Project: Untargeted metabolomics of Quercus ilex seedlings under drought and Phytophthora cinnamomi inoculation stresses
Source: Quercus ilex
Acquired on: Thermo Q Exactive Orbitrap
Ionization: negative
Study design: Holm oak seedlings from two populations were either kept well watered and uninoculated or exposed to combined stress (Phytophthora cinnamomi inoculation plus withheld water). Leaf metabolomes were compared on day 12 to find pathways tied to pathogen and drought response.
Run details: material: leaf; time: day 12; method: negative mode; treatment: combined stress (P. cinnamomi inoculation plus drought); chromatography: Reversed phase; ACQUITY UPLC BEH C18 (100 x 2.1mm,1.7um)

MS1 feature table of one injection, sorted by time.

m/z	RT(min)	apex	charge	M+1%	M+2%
199.0587	4.89	6.7e6	1	8	-
229.0481	4.89	2.0e6	1	7	-
251.0301	4.89	1.8e6	1	8	-
285.1319	4.89	9.5e5	-	-	-
447.1871	4.89	8.9e5	1	24	-
267.0460	4.89	8.7e5	-	-	-
172.0979	4.89	2.2e6	1	10	-
583.1822	4.89	1.1e6	1	33	-
565.1676	4.89	9.9e5	1	27	-
673.2713	4.90	9.4e5	1	28	-
595.0939	4.90	8.5e5	1	28	-
639.1693	4.91	1.8e6	1	29	-
403.1608	4.91	1.2e6	1	17	-
655.1857	4.91	1.2e6	1	27	-
327.1083	4.91	8.2e5	1	14	-
587.1978	4.91	5.4e6	1	31	6
609.1803	4.91	1.3e6	1	32	-
519.2077	4.91	1.2e6	1	27	-
443.1548	4.92	2.1e6	1	23	-
377.1815	4.92	1.7e6	1	21	-
405.1301	4.92	1.3e6	1	22	10
375.1297	4.92	1.2e6	1	23	-
607.1644	4.92	1.2e6	1	32	-
527.2350	4.92	7.8e5	1	34	-
525.2184	4.92	2.3e6	1	27	-
609.1095	4.92	1.6e6	1	33	8
637.1538	4.92	1.5e6	1	30	-
363.1659	4.92	1.2e6	1	21	-
409.1503	4.92	1.1e6	-	-	-
375.1658	4.93	4.5e6	1	19	3
112.9822	4.93	2.4e6	-	-	-
351.1294	4.93	2.4e6	1	17	-
287.0672	4.93	2.2e6	1	18	-
295.0796	4.93	1.6e6	1	12	-
227.0924	4.93	1.4e6	1	13	-
279.0638	4.93	9.3e5	-	-	-
91.0036	4.94	6.5e6	-	-	-
563.2342	4.94	3.2e6	1	29	6
579.2290	4.94	1.8e6	1	35	-
444.1300	4.94	8.4e5	1	34	-
